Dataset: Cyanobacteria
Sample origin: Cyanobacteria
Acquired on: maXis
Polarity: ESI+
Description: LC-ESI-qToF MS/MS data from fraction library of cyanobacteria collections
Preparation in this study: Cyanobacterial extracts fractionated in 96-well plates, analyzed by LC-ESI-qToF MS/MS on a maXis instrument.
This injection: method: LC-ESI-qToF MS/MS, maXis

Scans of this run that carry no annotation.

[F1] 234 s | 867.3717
175.9505:4 437.1940:5 438.1931:4 439.2009:4 451.2825:3 453.1072:7 453.1656:100 454.1693:23 454.4258:4 455.1650:21 551.7272:5 710.0241:4 717.8682:4 737.9344:4 756.6848:3 759.6591:6 767.2315:5 788.7763:3 801.6964:4

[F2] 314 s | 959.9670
392.8903:7 548.2266:15 555.1031:8 636.7078:8 702.6768:7 719.1592:8 746.6104:13 794.6004:10 801.1274:12 804.7594:9 807.1890:11 822.1863:10 837.7249:11 841.6120:10 847.2278:10 854.2928:11 862.5675:10 863.1287:10 868.6516:11 880.5649:7 891.6735:8 959.9705:100

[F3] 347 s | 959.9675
133.9823:7 291.1837:7 301.2094:7 558.7855:9 728.1917:8 798.8531:10 813.6879:8 814.1536:10 819.6544:9 821.6614:8 824.9680:8 836.7055:8 847.6913:7 856.6620:7 859.7990:8 868.6516:7 873.1213:7 877.5671:10 879.6437:12 883.5914:7 912.7825:7 959.9673:100

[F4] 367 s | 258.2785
113.1361:6 114.9790:6 123.1147:6 149.1345:6 186.9248:9 187.0255:6 188.9845:7 192.9344:6 195.1607:7 202.0945:7 208.9795:6 216.9989:6 218.9370:9 220.1739:7 232.0999:8 234.9406:9 237.9551:7 241.1403:8 241.9507:6 256.2625:9 256.2988:20 258.2785:100

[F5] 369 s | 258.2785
101.0627:5 109.1018:4 134.9425:4 149.0642:5 158.0280:4 178.9465:4 189.1630:5 196.1464:5 198.9190:5 205.0137:5 216.9324:5 217.1428:5 218.9767:5 224.1433:6 228.0608:5 228.1660:5 236.9453:7 240.2702:6 256.2631:5 256.2976:21 258.2795:100

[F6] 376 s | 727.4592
158.9677:5 226.9501:6 347.1799:5 366.2098:6 420.1822:6 458.0951:5 487.7794:5 499.6532:5 524.8548:5 598.7809:5 614.7879:6 616.7733:5 617.2281:5 618.7075:5 622.7339:6 624.2547:5 639.7453:5 642.7744:7 654.2645:6 660.6743:6 679.7435:6 727.4612:100

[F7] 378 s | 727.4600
230.1122:5 301.1479:5 332.8709:5 506.7606:5 593.0668:6 604.7321:6 605.3293:7 627.0073:5 630.2458:5 639.3070:5 642.3754:5 642.7084:5 645.6230:5 645.8759:5 670.7337:5 681.6903:5 716.6264:5 721.2758:4 727.4587:100

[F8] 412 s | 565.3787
135.0524:17 158.9627:14 164.0007:8 174.0261:11 226.9510:50 288.9220:9 294.9435:13 350.1977:8 362.9274:50 430.9156:40 431.9197:8 438.8289:9 451.2487:8 498.9607:8 513.3009:9 522.7831:10 522.8198:13 561.3983:20 562.2245:17 562.3978:14 562.7244:15 565.3707:100

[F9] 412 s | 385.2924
101.0747:8 124.0064:7 226.0155:7 233.9687:6 237.8541:8 256.9052:6 271.3203:7 274.2162:8 276.2237:6 288.9095:9 300.9196:8 303.1402:7 309.1963:6 316.2247:9 329.7881:8 330.3305:6 334.0450:8 346.0682:6 346.9240:7 360.1449:10 383.7719:8 385.2907:100

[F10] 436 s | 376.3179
122.9494:2 145.9413:2 156.1896:2 218.8709:2 264.9393:2 267.2216:2 282.9128:2 318.8850:2 323.8874:3 327.9007:2 335.0828:2 335.9030:2 337.9233:2 338.8972:2 350.3693:3 358.3494:2 360.1791:2 373.2247:3 374.2482:3 374.3560:3 374.4330:2 376.3175:100

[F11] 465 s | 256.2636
67.0333:2 102.0923:2 129.8994:2 137.0966:2 141.0987:3 144.1315:3 147.1145:2 155.1440:2 157.0787:2 158.9276:2 188.9906:2 195.1331:2 195.9179:2 195.9374:3 207.7759:2 213.1405:3 220.1801:2 224.0242:3 231.9326:2 232.9408:3 236.9433:2 256.2629:100

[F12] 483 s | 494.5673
112.9604:10 135.0510:9 226.9527:12 237.0073:6 257.1187:7 283.1801:7 288.9238:18 289.9287:7 368.9223:5 381.3034:6 384.8951:6 416.8072:5 420.8801:6 424.8792:6 428.2128:5 428.8254:7 451.3167:6 453.5435:7 472.2079:6 473.0257:6 492.3654:6 494.5618:100

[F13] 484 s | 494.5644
133.0853:9 198.9099:6 215.1149:7 220.0204:6 220.9308:7 226.0363:7 226.9501:8 288.9240:19 290.8340:7 331.1772:7 362.8843:7 362.9303:5 381.7039:6 419.0981:6 427.0934:6 453.3275:6 453.4122:7 478.3956:7 479.3973:9 492.3213:6 492.5465:6 494.5645:100

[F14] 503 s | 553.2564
107.1070:5 135.0514:4 242.1057:5 246.1109:4 257.1860:5 288.9229:6 353.0863:5 388.3196:4 391.7629:4 402.9148:4 419.1894:7 441.3017:5 441.3417:5 478.2957:4 503.5176:4 505.7889:5 508.7834:4 514.9930:5 529.9921:4 531.3034:5 537.5101:4 553.2556:100

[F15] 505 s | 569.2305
145.0864:4 158.9615:6 225.0799:3 226.9503:7 227.9706:4 284.2699:3 294.9420:5 333.1652:3 362.9283:3 379.9214:3 430.9482:4 435.8000:5 437.1472:3 480.9023:3 482.0159:3 494.5676:3 514.3745:5 520.1731:5 566.4631:3 566.8931:4 567.4666:3 569.2301:100

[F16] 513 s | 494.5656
98.0993:3 135.0023:3 135.0509:3 141.0890:4 190.9242:4 220.8949:4 226.9517:6 242.2921:3 243.2836:3 288.9188:15 290.9661:3 309.8996:3 372.1825:3 376.9048:3 380.3011:3 385.2073:3 411.1578:3 424.8970:3 426.8051:3 427.5044:4 428.9666:4 494.5651:100

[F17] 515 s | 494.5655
162.0158:4 220.9364:4 226.9522:5 241.9691:3 242.2891:3 262.9114:3 288.9210:14 312.8779:3 356.9203:5 384.1651:4 395.2091:3 395.8582:4 397.2216:5 424.8917:3 430.8525:3 444.9083:3 452.9755:3 457.2221:2 460.7819:3 486.8163:4 494.5643:100

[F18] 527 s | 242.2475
107.9655:8 113.0662:8 163.1121:8 185.9790:6 189.0095:13 189.2394:7 203.8894:7 223.1013:7 224.2354:6 242.2468:100

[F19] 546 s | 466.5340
227.1238:5 242.2873:11 249.9127:5 271.3200:6 282.1261:6 421.3503:5 444.3631:7 466.5314:100

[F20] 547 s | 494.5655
145.9507:4 158.9634:3 191.2243:3 220.9308:4 226.9490:10 242.2431:3 242.2829:4 243.2839:3 270.3211:4 288.9230:6 290.9190:4 320.8567:3 356.9052:4 362.9186:3 381.3023:11 386.8542:3 423.3426:4 449.2729:3 455.1390:4 458.1118:4 492.3341:3 494.5645:100

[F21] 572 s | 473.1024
116.0541:18 128.1407:7 143.9811:9 171.9738:7 172.1144:40 257.8921:6 271.0320:6 286.0316:6 290.0339:6 397.1630:6 471.1061:100 471.2059:8 471.3417:5 473.1036:37

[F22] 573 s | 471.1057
116.0523:10 118.0477:2 128.1423:3 172.1148:25 173.1278:2 208.0886:2 252.8760:2 268.0250:4 270.0183:2 286.0329:7 288.0345:3 337.9374:2 362.9337:2 382.1513:3 398.1071:2 401.0352:2 403.0825:2 425.8317:3 468.5341:5 469.0950:2 469.4658:2 471.1062:100

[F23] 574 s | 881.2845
116.0538:7 128.1585:6 172.1136:36 174.1069:5 226.9512:10 270.0201:5 287.0348:7 287.0584:7 289.0332:5 297.2742:5 382.8403:5 400.6845:6 459.9240:5 471.1060:100 472.0481:5 472.1054:23 473.1015:70 473.2337:6 474.1075:29 475.1008:18 476.1035:6 773.9886:6

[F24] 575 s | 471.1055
116.0536:5 172.1159:16 174.0497:2 184.8925:2 210.0773:2 268.8670:2 270.0178:2 286.0273:4 288.0311:3 326.1512:2 334.8167:2 335.8372:2 352.0774:2 371.8376:2 407.4420:2 431.1714:2 466.5425:2 467.5403:2 468.1216:2 468.5380:8 469.5505:2 471.1058:100

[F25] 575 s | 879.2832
90.9754:6 116.0541:11 128.1398:11 172.1138:9 173.1188:7 239.1573:6 267.9377:8 286.0378:9 288.0271:6 306.8908:7 471.1067:100 472.1066:19 473.1009:65 474.1012:10 475.1032:15 501.9559:7 522.6319:6 570.4386:7 608.7869:6 608.8835:6 791.2439:7 864.9488:7

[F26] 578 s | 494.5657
135.0581:1 158.9677:3 177.1169:2 220.9310:1 226.9529:5 240.2728:2 242.2869:2 243.0637:1 270.3124:2 288.9212:3 336.9177:1 356.9050:2 357.1408:2 362.9268:4 381.3089:1 424.8978:1 440.2906:2 445.7953:1 454.7826:1 455.1251:1 492.5493:2 494.5654:100

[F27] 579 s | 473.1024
57.0820:5 116.0526:7 172.1156:20 173.1211:5 174.1127:5 200.9673:4 204.0915:5 208.0773:4 226.9494:7 251.2457:4 270.9794:5 286.0317:9 339.0839:4 376.0251:4 410.1019:4 424.9905:5 428.9344:5 470.9724:4 471.1044:100 471.2532:5 471.3273:7 473.1035:53

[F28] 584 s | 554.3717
158.9602:7 161.1003:7 167.0812:8 181.0963:6 211.1258:6 239.1050:7 284.8105:6 288.9129:6 293.1639:6 301.1889:6 306.9012:7 319.1265:6 336.9250:6 430.9070:6 435.2767:9 469.4834:6 551.4684:9 551.8922:12 552.2441:7 552.3942:11 552.4285:8 554.3721:100

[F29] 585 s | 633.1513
158.9642:17 184.8925:7 219.0976:7 226.9521:45 301.1752:7 301.2129:9 333.2308:8 362.9257:40 392.0233:7 400.8443:7 430.9134:29 432.9132:7 482.5407:8 498.8964:13 500.0093:7 522.1590:7 528.7698:8 599.3705:9 611.3138:7 631.4489:11 631.5075:10 633.1534:100

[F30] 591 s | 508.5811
166.0898:9 173.1190:7 226.9528:13 246.0894:7 271.3205:7 287.3153:7 288.9200:9 306.8949:7 329.2429:7 336.8011:8 352.8326:7 356.9156:8 359.1978:7 367.2850:8 434.8787:8 437.2185:7 442.8710:11 450.8063:7 476.2876:7 493.5552:13 506.5750:10 508.5817:100

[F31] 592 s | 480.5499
160.8781:9 161.1357:7 185.0793:10 240.2667:8 243.2903:7 345.8166:7 439.1401:9 447.0570:10 450.2356:11 468.8369:9 477.3216:7 478.5399:8 480.5501:100

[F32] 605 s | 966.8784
193.9284:4 199.1460:4 226.9487:7 362.9348:3 430.9112:4 457.7970:4 491.3641:4 492.5561:7 493.5536:4 494.5668:100 495.2969:35 495.3465:5 495.5682:21 497.2982:4 580.5082:4 598.0507:4 707.4974:4 802.7740:5 828.7269:7 846.2789:4 886.7899:5 964.0173:4

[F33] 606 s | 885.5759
201.9562:4 301.1414:9 410.4741:12 411.4723:6 413.2654:23 414.2647:11 430.9066:5 466.5356:5 472.8923:5 473.1087:4 494.5631:27 495.2998:100 495.5692:11 496.3014:26 497.2979:6 513.3326:4 549.7615:4 691.2599:5 745.7783:4 793.7207:5 824.0031:4 885.5771:8

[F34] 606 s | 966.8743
216.9230:6 226.9470:11 242.9366:5 289.9390:6 293.2663:6 313.2659:5 359.1712:5 494.5644:100 494.8159:5 495.2999:47 495.5666:38 496.3005:23 496.5730:8 497.3070:7 498.9120:5 536.3409:5 536.8966:6 553.2998:5 555.9669:6 581.4485:5 902.2311:5 966.8820:12

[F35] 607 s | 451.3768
149.0180:7 158.9626:7 188.9878:7 228.2381:8 314.8423:6 332.3302:5 400.4059:8 413.2684:17 414.2678:10 424.7400:7 451.3761:100

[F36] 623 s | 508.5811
128.1515:4 141.9483:3 162.9365:3 184.9001:3 185.8865:2 226.9545:5 227.9520:3 233.1164:3 238.9013:3 244.8941:3 276.9313:3 306.8942:16 351.8599:2 371.1651:3 430.9058:2 452.7971:3 462.8815:2 470.3641:3 471.8008:3 485.2844:3 505.5103:3 508.5794:100

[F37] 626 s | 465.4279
133.9617:1 158.9619:2 173.1790:1 226.9532:3 228.9544:1 235.1422:1 242.2838:2 283.1570:1 315.9487:1 327.9365:1 352.8060:1 356.8212:1 362.9244:1 396.1441:1 397.8215:1 399.2598:1 408.6643:1 441.1973:1 448.4256:1 463.3112:1 463.7739:1 465.4287:100

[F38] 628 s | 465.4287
158.9626:1 226.9503:2 294.9282:1 362.9223:1 423.1540:1 427.2786:1 434.6538:1 455.3257:1 463.2805:1 463.8336:1 465.4289:100

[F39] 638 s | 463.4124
158.9626:6 226.9508:13 227.9579:3 228.9152:3 228.9574:3 242.9737:3 270.3114:3 288.0036:3 313.1883:3 323.2177:4 329.1848:4 349.1816:3 362.9188:5 420.8646:3 423.1706:3 425.9018:3 427.3036:3 428.7365:4 447.4651:4 460.2769:3 461.3931:10 463.4120:100

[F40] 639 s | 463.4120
144.8542:11 158.9621:22 162.0644:14 184.8899:8 184.9847:12 225.9290:9 226.9535:15 242.2857:10 243.2905:9 249.1492:10 256.8927:8 266.0940:8 320.8821:8 322.8209:9 331.1887:8 348.7878:8 377.3465:11 392.0471:9 428.2178:10 461.4005:30 463.4119:100

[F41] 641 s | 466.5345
107.9701:5 158.9614:5 200.9060:3 226.9570:3 242.2876:3 284.8143:3 332.8234:3 349.8751:3 463.4098:7 464.1872:4 464.4211:8 466.5351:100

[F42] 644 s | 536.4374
133.1018:22 145.1009:15 157.1011:26 161.1329:17 170.1091:17 171.1135:14 173.1333:17 175.1456:19 183.1172:17 197.1286:15 199.1464:25 209.1277:15 226.9513:16 237.1620:12 239.1788:13 253.1962:12 267.2150:22 323.2802:17 351.3089:16 444.3737:41 445.3795:44 536.4358:100

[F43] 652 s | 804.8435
159.9653:14 198.1107:14 198.7808:9 226.9523:100 263.1213:11 324.8941:11 348.3449:10 362.9214:14 363.9238:16 390.2710:10 430.9146:19 432.9291:11 446.8796:12 468.8750:10 498.8995:13 566.8799:11 573.8705:10 634.9058:10 660.2490:14 672.8431:10 735.4977:10 802.6974:35

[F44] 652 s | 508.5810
90.9735:3 158.9652:3 226.9440:4 230.9251:3 245.8082:3 270.3151:3 285.3313:3 304.9100:3 306.9361:4 307.1558:3 362.9343:3 371.1663:3 407.8157:3 414.7887:4 441.3011:13 442.2905:5 456.8264:3 489.9135:3 505.5235:3 506.5723:6 506.9625:3 508.5823:100

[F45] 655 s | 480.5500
158.9646:5 174.9380:6 226.2545:4 227.2555:6 242.2867:9 285.8050:5 289.9044:5 337.2385:6 344.8542:5 366.8987:5 391.9672:4 422.2531:4 430.5054:4 441.2984:28 442.2981:18 477.5814:4 480.5490:100

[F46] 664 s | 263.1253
109.1019:8 111.0438:10 128.9496:8 219.8582:4 242.8649:5 261.0185:10 261.1310:59 263.1249:100

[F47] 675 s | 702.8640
158.9645:20 164.0929:57 206.1582:9 214.0074:9 226.9511:100 227.9534:10 284.8140:11 296.9434:9 322.8780:8 342.8952:9 362.9283:41 363.9335:11 430.9139:76 433.9036:8 498.9021:19 560.4623:10 566.8953:15 586.3975:9 631.8064:8 635.9203:8 651.8793:9 682.7359:8

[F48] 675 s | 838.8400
158.9618:31 226.9512:100 227.9745:11 294.9400:8 362.9222:20 430.9110:14 431.9268:10 432.9216:17 496.7880:11 498.8983:10 563.5103:10 566.8945:33 567.8820:14 598.8981:11 622.4412:8 634.8849:21 637.4470:8 651.8844:9 702.8677:43 756.6623:9 760.7459:10 770.8327:8

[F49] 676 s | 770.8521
158.9626:32 226.9522:100 283.2936:9 289.2506:8 294.9334:24 323.2097:8 362.9232:21 429.3910:11 430.9098:36 431.9164:13 457.1912:14 488.3672:8 494.5665:9 498.8983:31 566.8858:15 568.8364:8 634.8756:23 702.8660:14 702.9183:8 704.6765:8 727.4976:8 770.8411:9

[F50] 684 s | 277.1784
100.0786:1 107.9638:1 148.1179:1 149.1054:1 158.9701:1 179.9676:1 196.0013:1 212.0202:1 221.1207:1 221.1526:1 231.1046:1 236.0534:2 238.0469:1 251.2202:1 254.0625:7 256.0623:4 264.0593:1 274.1533:1 275.1299:1 275.1599:3 275.2380:1 277.1781:100

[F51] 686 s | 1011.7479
174.9542:11 211.0016:12 226.9529:18 228.9515:12 242.9242:10 309.2419:14 362.9203:17 420.8228:12 430.9072:18 444.1624:12 495.5688:11 498.9007:17 566.8861:10 592.8542:13 735.5510:22 736.5588:11 756.4913:10 772.8494:11 784.2951:10 838.8480:15 892.7686:11 1011.7453:100

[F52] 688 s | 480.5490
158.9605:8 204.0890:7 228.2656:8 248.0949:7 254.2838:8 255.2368:5 284.8278:7 306.0098:6 344.1462:6 419.2948:7 439.1228:6 440.1410:10 441.3037:8 442.3004:6 477.2483:7 477.3396:6 477.5310:6 478.2793:6 478.4970:6 480.5479:100

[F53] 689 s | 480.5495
228.2723:5 242.9182:7 243.2875:5 278.9865:5 296.3319:7 350.3845:8 387.2152:8 413.2686:7 433.0339:8 439.1299:5 441.1209:7 441.3053:11 478.2880:7 478.5413:6 480.5490:100

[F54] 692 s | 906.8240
122.0945:9 158.9609:16 200.9560:10 226.9502:100 284.2766:10 355.9569:8 362.9284:20 363.9318:8 430.9103:32 462.8527:13 490.1866:9 500.9163:14 521.2540:10 566.8937:20 608.2891:10 634.8729:18 702.8631:17 770.8508:31 838.8397:9 839.8608:9 903.5629:11 904.5681:19

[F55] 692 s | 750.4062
158.9663:7 226.9514:15 252.8761:6 359.1785:7 362.9225:6 430.9473:6 492.7545:8 494.5695:8 509.5919:7 632.9771:7 693.3250:7 695.3593:6 707.1212:8 709.3795:100 710.3843:40 711.3802:71 711.5695:6 712.3853:19 736.6665:9 746.8484:7 747.8566:11 750.3965:6

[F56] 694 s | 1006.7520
158.9663:40 174.9383:25 226.9502:100 228.9543:25 241.1652:26 298.9858:27 336.9286:30 362.9295:56 375.9247:33 430.9217:60 456.8519:24 495.5713:34 498.9034:26 587.5351:27 595.8234:29 702.8502:56 735.5198:43 736.5460:32 770.8445:38 806.3642:38 838.8394:28 1004.9494:25

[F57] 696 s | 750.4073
693.3461:5 694.3484:2 694.5648:2 695.3527:5 708.7359:2 709.3776:100 710.3811:55 711.3802:54 712.3812:26 713.3815:6 714.3951:2 746.8505:3 747.8363:3 750.4001:5

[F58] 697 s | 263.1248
129.9833:8 180.9809:11 220.0913:8 261.1254:47 263.1228:100

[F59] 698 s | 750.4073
693.3487:5 694.3545:4 695.3412:6 696.3502:2 709.3790:100 710.3822:49 711.3800:64 712.3814:21 713.3829:5 746.8498:2 747.8482:2 750.4039:6

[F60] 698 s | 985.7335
115.0749:7 158.9743:9 159.9727:9 226.9518:19 242.9250:8 379.9084:7 412.2926:9 430.9061:17 483.5588:7 495.5648:10 508.5797:7 591.2546:12 643.4595:7 709.3769:8 729.4756:8 730.5042:8 735.5410:11 736.5339:9 771.9734:7 820.7934:9 971.4573:9 985.7286:100

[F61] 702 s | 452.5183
140.1404:8 181.9892:9 218.9236:9 226.9529:7 256.2611:7 262.0121:8 285.2841:8 363.3737:10 373.1627:7 385.2351:9 385.2625:9 386.9794:8 413.2733:9 450.2437:8 452.5175:100

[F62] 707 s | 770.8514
147.1182:10 147.1435:13 153.0367:12 158.9637:59 189.1686:15 226.9521:100 227.9522:9 254.9059:9 257.1543:10 268.2964:9 360.9500:14 362.9241:34 417.0082:12 430.9121:43 432.9186:13 473.0711:33 498.9020:40 499.9004:11 549.1487:11 566.8877:55 568.9188:9 634.8762:14

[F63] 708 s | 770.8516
147.1198:8 158.9615:28 226.9515:100 248.1230:7 263.1275:9 290.1019:7 294.9389:6 362.9270:10 363.8677:8 400.3029:7 401.2552:6 417.0107:22 430.9118:12 473.0724:27 474.0766:6 496.9435:9 498.8985:34 499.9011:9 505.4316:7 566.8920:31 634.8809:16 770.8449:8
